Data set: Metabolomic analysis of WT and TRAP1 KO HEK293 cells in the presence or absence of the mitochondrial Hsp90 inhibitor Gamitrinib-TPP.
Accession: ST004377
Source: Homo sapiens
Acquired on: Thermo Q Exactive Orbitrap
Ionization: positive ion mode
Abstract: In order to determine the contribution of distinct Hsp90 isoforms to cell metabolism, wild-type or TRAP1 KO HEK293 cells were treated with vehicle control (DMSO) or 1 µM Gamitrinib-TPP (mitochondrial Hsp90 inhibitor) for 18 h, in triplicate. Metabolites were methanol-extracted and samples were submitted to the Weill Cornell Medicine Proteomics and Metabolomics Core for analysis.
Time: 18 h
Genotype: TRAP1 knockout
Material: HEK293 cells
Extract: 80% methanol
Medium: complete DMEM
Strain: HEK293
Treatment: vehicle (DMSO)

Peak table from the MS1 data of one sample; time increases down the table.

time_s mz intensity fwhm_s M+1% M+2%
123 744.589 4.8e4 10 - -
123 422.347 4.4e4 15 - -
123 724.527 4.2e4 16 60 -
123 84.508 4.0e4 6 - -
123 752.557 3.9e4 11 49 -
123 794.567 3.8e4 16 71 -
123 295.117 3.4e4 11 - -
123 740.522 3.2e4 15 - -
123 576.410 3.2e4 7 - -
123 428.322 3.1e4 10 - -
123 84.284 3.0e4 10 - -
123 412.253 2.5e4 7 - -
123 693.563 2.5e4 11 - -
123 86.951 2.2e4 7 - -
123 512.415 2.2e4 11 - -
123 503.283 2.1e4 6 - -
123 261.121 2.0e4 13 - -
123 772.619 1.9e4 7 - -
123 87.399 1.8e4 9 - -
124 730.538 2.4e5 14 46 -
124 338.217 2.1e5 11 17 -
124 746.568 1.6e5 16 42 -
124 704.522 9.7e4 16 50 -
124 744.553 9.5e4 16 49 -
124 754.536 8.3e4 15 51 -
124 488.300 7.9e4 12 29 -
124 718.537 7.7e4 12 - -
124 458.234 7.2e4 12 - -
124 768.588 7.1e4 12 49 -
124 766.535 6.6e4 12 - -
124 368.228 6.0e4 11 - -
124 410.348 5.8e4 11 - -
124 836.615 5.4e4 12 57 -
124 446.253 4.9e4 14 - -
124 518.275 4.9e4 11 - -
124 427.303 4.6e4 12 - -
124 750.541 4.5e4 12 - -
124 452.321 4.4e4 12 - -
124 770.567 4.2e4 10 - -
124 796.582 3.9e4 11 - -
124 474.285 3.5e4 15 - -
124 457.238 3.5e4 12 - -
124 397.201 3.2e4 15 - -
124 409.175 2.9e4 6 - -
124 778.537 2.6e4 12 - -
124 585.231 2.5e4 10 - -
124 119.083 2.3e4 11 - -
124 188.176 2.2e4 27 - -
125 281.138 2.7e5 12 20 -
125 324.202 1.8e5 11 - -
125 387.193 1.6e5 12 24 -
125 387.180 1.4e5 12 - -
125 135.080 1.3e5 14 - -
125 119.085 1.3e5 12 - -
125 772.584 1.2e5 11 48 -
125 404.220 7.9e4 12 33 -
125 706.538 7.1e4 15 47 -
125 460.269 6.7e4 14 33 -
125 904.590 6.3e4 12 62 -
125 441.207 5.9e4 12 - -
125 352.233 5.9e4 14 - -
125 263.149 5.1e4 11 - -
125 79.990 3.7e4 24 - -
125 536.212 3.3e4 7 - -
125 187.096 3.0e4 12 - -
125 752.519 3.0e4 14 - -
125 129.054 2.8e4 28 - -
125 776.579 2.7e4 12 - -
127 280.175 9.5e4 10 - -
127 294.191 4.1e4 12 - -
127 152.070 4.0e4 5 - -
127 502.280 3.7e4 10 - -
127 718.573 3.6e4 15 - -
127 299.149 3.4e4 10 - -
127 176.107 3.0e4 9 - -
127 75.100 2.6e4 44 - -
127 902.573 2.6e4 11 - -
127 355.063 2.1e4 10 - -
128 404.206 1.8e5 12 25 -
128 165.091 4.6e4 14 - -
128 256.190 4.3e4 12 - -
128 774.598 3.9e4 15 - -
128 769.556 3.1e4 17 - -
128 476.245 3.1e4 10 - -
128 716.522 2.3e4 11 - -
128 747.608 1.9e4 13 - -
128 728.521 1.9e4 14 - -
128 459.237 1.8e4 11 - -
129 326.254 4.7e4 16 - -
129 370.280 3.9e4 12 - -
129 388.183 3.6e4 10 - -
129 313.212 2.4e4 11 - -
129 79.042 1.9e4 26 - -
129 627.534 1.7e4 10 - -
129 246.243 1.7e4 15 - -
129 150.077 1.6e4 19 - -
130 284.185 1.2e5 14 16 -
130 154.123 2.3e4 55 - -
130 132.077 1.5e4 23 - -
132 703.574 1.7e5 17 42 -
132 316.212 7.7e4 14 - -
132 312.238 7.0e4 11 - -
132 342.249 4.3e4 13 - -
132 143.118 3.3e4 63 - -
132 252.159 2.8e4 13 - -
132 244.119 2.0e4 23 - -
132 153.091 1.6e4 28 - -
133 298.222 1.8e5 11 13 -
133 701.559 5.8e4 15 45 -
133 356.264 4.5e4 11 - -
133 281.196 3.3e4 13 - -
133 295.211 2.8e4 10 - -
133 309.227 2.6e4 14 - -
133 98.071 2.3e4 22 - -
133 140.082 2.0e4 159 - -
133 788.544 1.8e4 13 - -
133 198.185 1.6e4 18 - -
133 219.187 1.6e4 9 - -
133 194.997 1.5e4 85 - -
134 268.212 3.5e4 11 - -
134 224.186 2.5e4 12 - -
134 225.196 2.2e4 13 - -
134 192.138 1.9e4 29 - -
135 254.196 1.0e5 12 - -
135 251.185 8.8e4 13 - -
135 207.159 4.5e4 12 - -
135 238.120 2.5e4 12 - -
135 123.080 2.2e4 21 - -
135 250.178 1.9e4 47 - -
135 330.264 1.8e4 13 - -
135 181.122 1.7e4 23 - -
135 267.159 1.5e4 14 - -
135 183.102 1.5e4 24 - -
137 237.170 1.5e5 12 18 -
137 152.070 3.4e4 14 - -
137 178.036 3.4e4 13 - -
137 675.543 2.9e4 17 - -
138 193.143 7.2e4 20 - -
138 284.207 2.9e4 13 - -
138 208.108 1.9e4 193 - -
138 328.233 1.8e4 8 - -
138 171.076 1.7e4 120 - -
138 238.144 1.6e4 8 - -
139 210.170 3.2e4 13 - -
139 652.411 2.1e4 15 - -
139 304.284 1.5e4 13 - -
141 223.154 7.2e4 12 - -
141 240.180 6.4e4 11 - -
141 650.396 5.0e4 16 61 -
141 606.369 4.6e4 21 59 -
141 692.406 2.1e4 12 - -
142 648.380 2.3e4 16 - -
142 117.066 1.7e4 168 - -
143 672.408 3.9e4 21 59 -
143 694.422 3.1e4 18 - -
143 273.091 2.6e4 17 - -
143 716.435 2.5e4 18 71 -
143 738.448 1.8e4 17 69 -
145 179.128 9.1e4 11 - -
145 628.382 5.0e4 18 61 -
145 564.359 4.8e4 15 28 -
145 196.154 4.7e4 11 - -
145 179.064 3.8e4 12 - -
145 562.343 3.5e4 21 - -
145 608.385 3.4e4 16 - -
145 246.152 3.2e4 9 - -
145 604.354 2.7e4 15 - -
145 518.318 2.3e4 21 - -
145 540.832 2.0e4 16 - -
145 100.050 1.8e4 188 - -
146 520.333 7.3e4 13 27 -
146 170.129 4.4e4 48 - -
146 584.356 4.3e4 21 71 -
146 196.133 2.7e4 12 - -
146 434.339 2.7e4 20 - -
146 560.327 2.5e4 15 - -
146 516.301 2.3e4 13 - -
146 291.199 2.2e4 12 - -
146 480.345 1.6e4 23 - -
146 215.125 1.5e4 8 - -
147 152.107 1.9e5 11 10 -
147 476.306 9.4e4 13 22 -
147 134.096 2.0e4 13 - -
149 540.330 3.3e4 19 - -
149 562.845 2.7e4 13 - -
149 383.247 2.5e4 13 - -
149 496.304 1.8e4 15 - -
150 432.280 1.2e5 13 22 -
150 308.206 3.5e4 12 - -
150 522.355 3.0e4 19 - -
150 313.162 1.8e4 13 - -
150 472.275 1.6e4 13 - -
151 388.254 1.4e5 13 17 -
153 230.248 7.1e4 17 18 -
153 412.254 5.8e4 13 20 -
154 496.340 4.6e4 21 31 -
154 494.324 1.6e4 19 - -
155 344.228 1.9e5 12 17 -
155 338.217 6.9e4 12 15 -
157 368.228 1.8e5 11 19 -
157 327.201 2.4e4 12 - -
157 370.295 1.8e4 19 - -
157 265.129 1.6e4 15 - -
158 198.149 1.5e4 183 - -
159 300.202 1.6e5 12 13 -
159 283.175 5.4e4 12 - -
161 324.202 1.9e5 12 14 -
161 196.097 1.6e4 13 - -
162 272.131 4.5e4 12 30 -
162 186.112 4.0e4 13 - -
162 329.157 3.9e4 12 - -
162 307.175 3.4e4 12 - -
162 398.238 1.6e4 9 - -
166 239.149 1.8e5 12 12 -
166 256.175 1.6e5 12 12 -
166 354.212 4.9e4 11 - -
166 343.295 3.3e4 17 - -
166 261.131 2.2e4 11 - -
166 114.087 1.9e4 41 - -
167 100.076 2.0e5 21 7 -
167 114.087 2.0e4 23 - -
169 181.028 2.4e5 80 - -
169 144.048 4.1e4 12 - -
170 142.061 1.9e4 56 - -
171 227.175 1.5e5 8 12 -
171 204.105 3.5e4 11 - -
171 265.112 3.1e4 15 - -
171 174.149 2.8e4 20 - -
171 293.159 2.6e4 9 - -
171 517.331 2.4e4 17 - -
171 285.131 2.3e4 12 - -
173 310.186 1.3e5 11 14 -
173 280.175 4.1e4 12 - -
173 315.141 3.0e4 11 - -
173 313.155 2.3e4 12 - -
173 263.149 2.1e4 11 - -
173 235.098 1.8e4 16 - -
173 115.088 1.7e4 23 - -
173 204.083 1.6e4 8 - -
174 212.149 8.9e4 11 - -
174 217.105 7.2e4 11 - -
177 198.053 2.6e5 11 6 -
177 244.034 5.2e4 9 - -
177 203.008 2.8e4 9 - -
177 239.079 2.0e4 12 - -
178 172.097 4.6e4 12 - -
178 252.123 3.8e4 12 - -
178 353.048 3.2e4 11 - -
179 122.060 1.7e4 248 - -
181 150.055 2.1e4 13 - -
181 182.081 1.7e4 9 - -
183 279.170 8.7e4 12 - -
183 271.115 7.1e4 8 - -
183 249.133 6.5e4 9 - -
183 266.160 6.4e4 9 - -
185 134.081 6.0e4 8 - -
186 244.191 1.3e5 5 - -
186 218.139 1.2e5 11 11 -
186 226.180 8.6e4 7 - -
186 266.172 5.7e4 7 - -
186 213.052 2.6e4 5 - -
187 173.078 2.3e5 5 - -
187 168.123 2.2e5 5 - -
187 245.186 1.8e5 5 - -
187 225.135 8.2e4 8 - -
187 190.090 3.9e4 5 - -
187 133.086 2.1e4 11 - -
189 231.124 4.6e4 13 - -
189 265.155 3.2e4 7 - -
189 450.321 2.6e4 9 - -
189 153.063 2.4e4 11 - -
189 288.217 2.1e4 7 - -
189 175.087 1.6e4 11 - -
189 467.348 1.5e4 7 - -
190 158.964 5.9e4 18 - -
190 230.175 2.8e4 8 - -
190 212.164 1.7e4 9 - -
190 124.082 1.6e4 28 - -
191 175.034 1.0e5 39 8 -
191 199.991 1.0e5 17 - -
191 125.084 3.4e4 11 - -
193 241.017 2.6e4 14 - -
193 130.061 1.7e4 19 - -
193 174.938 1.5e4 13 - -
194 100.112 7.0e4 100 - -
194 248.170 4.8e4 15 - -
194 147.053 2.9e4 82 - -
201 140.057 2.2e4 12 - -
202 191.008 2.1e4 34 - -
203 181.108 3.9e4 27 - -
205 216.061 3.4e4 37 - -
205 338.051 1.7e4 37 - -
209 120.048 6.8e4 24 - -
209 146.060 1.7e4 28 - -
211 204.123 3.3e4 45 - -
214 124.052 2.0e4 20 - -
214 123.059 1.7e4 11 - -
214 123.050 1.5e4 15 - -
215 231.170 1.7e4 55 - -
219 104.107 2.1e4 145 - -
222 161.092 3.1e4 28 - -
225 97.040 7.4e4 363 - -
229 237.135 1.6e4 26 - -
230 127.073 2.4e5 17 - -
237 100.039 7.5e4 246 - -
238 168.090 2.6e4 24 - -
238 115.050 1.7e4 245 - -
239 86.024 4.6e4 243 - -
239 139.098 1.8e4 26 - -
241 197.103 2.6e4 24 - -
242 151.073 3.6e4 15 - -
242 140.057 2.7e4 26 - -
242 153.052 2.1e4 30 - -
242 129.041 1.6e4 59 - -
247 126.066 1.9e5 25 - -
249 203.183 2.5e4 48 - -
250 260.185 4.5e4 45 - -
250 250.093 1.6e4 21 - -
257 127.075 1.5e4 190 - -
258 263.096 1.3e5 32 13 -
258 302.196 7.0e4 43 17 -
261 170.071 4.0e4 25 - -
262 213.092 6.1e4 20 - -
263 440.054 2.1e4 20 - -
263 93.045 1.7e4 213 - -
263 82.042 1.6e4 249 - -
265 400.244 1.8e4 106 - -
266 399.027 1.4e5 26 22 -
266 192.063 3.5e4 18 - -
266 195.081 2.3e4 25 - -
266 484.004 1.8e4 28 - -
267 214.088 2.4e5 21 8 -
267 196.077 8.4e4 21 - -
267 171.078 6.0e4 20 - -
267 415.001 4.7e4 25 19 -
267 274.055 1.8e4 16 - -
269 127.073 2.4e5 11 - -
269 112.062 1.4e5 228 - -
269 170.089 9.7e4 20 - -
269 126.077 7.9e4 36 - -
269 124.076 6.0e4 26 - -
269 151.061 5.1e4 14 - -
269 113.046 4.5e4 86 - -
269 127.061 4.5e4 66 - -
269 283.122 4.5e4 28 - -
269 355.063 4.4e4 24 - -
269 135.066 4.4e4 35 - -
269 111.066 3.9e4 115 - -
269 84.056 2.9e4 37 - -
269 150.077 2.7e4 29 - -
269 456.986 2.6e4 21 - -
269 193.097 2.5e4 18 - -
269 85.051 2.2e4 12 - -
269 139.061 2.2e4 16 - -
269 122.071 1.9e4 31 - -
269 374.171 1.9e4 83 - -
269 149.082 1.8e4 17 - -
269 128.057 1.5e4 25 - -
269 137.082 1.5e4 39 - -
270 108.056 3.3e4 9 - -
270 172.088 3.1e4 21 - -
270 80.037 1.7e4 246 - -
271 208.064 3.5e4 29 - -
271 85.040 1.7e4 146 - -
273 153.077 1.5e4 161 - -
274 170.090 5.7e4 26 - -
274 165.925 2.6e4 216 - -
275 170.092 2.1e4 24 - -
278 150.055 1.0e5 21 - -
278 190.053 1.5e4 27 - -
279 161.018 4.3e4 21 - -
287 121.974 2.2e4 233 - -
290 162.058 1.6e4 22 - -
294 126.102 1.5e4 71 - -
295 134.081 2.9e4 19 - -
298 246.157 3.9e4 26 - -
300 246.159 3.0e4 22 - -
300 246.153 1.7e4 20 - -
302 268.152 8.2e4 24 - -
304 187.096 2.3e4 31 - -
305 206.118 3.2e4 20 - -
306 118.123 1.7e4 93 - -
308 147.053 2.8e4 157 - -
308 217.986 2.5e4 19 - -
309 180.102 5.3e4 23 - -
310 88.087 1.7e4 105 - -
312 215.970 3.0e4 18 - -
317 244.154 1.1e5 20 15 -
318 240.102 1.1e5 19 16 -
322 174.055 2.1e4 16 - -
322 248.128 1.5e4 13 - -
324 236.033 6.1e4 18 - -
324 273.059 1.5e4 20 - -
326 150.112 8.7e4 15 - -
326 224.029 1.7e4 19 - -
328 251.077 3.2e4 19 - -
332 232.145 4.6e4 18 - -
333 232.170 2.1e4 23 - -
335 233.152 4.4e4 16 - -
335 212.078 3.0e4 19 - -
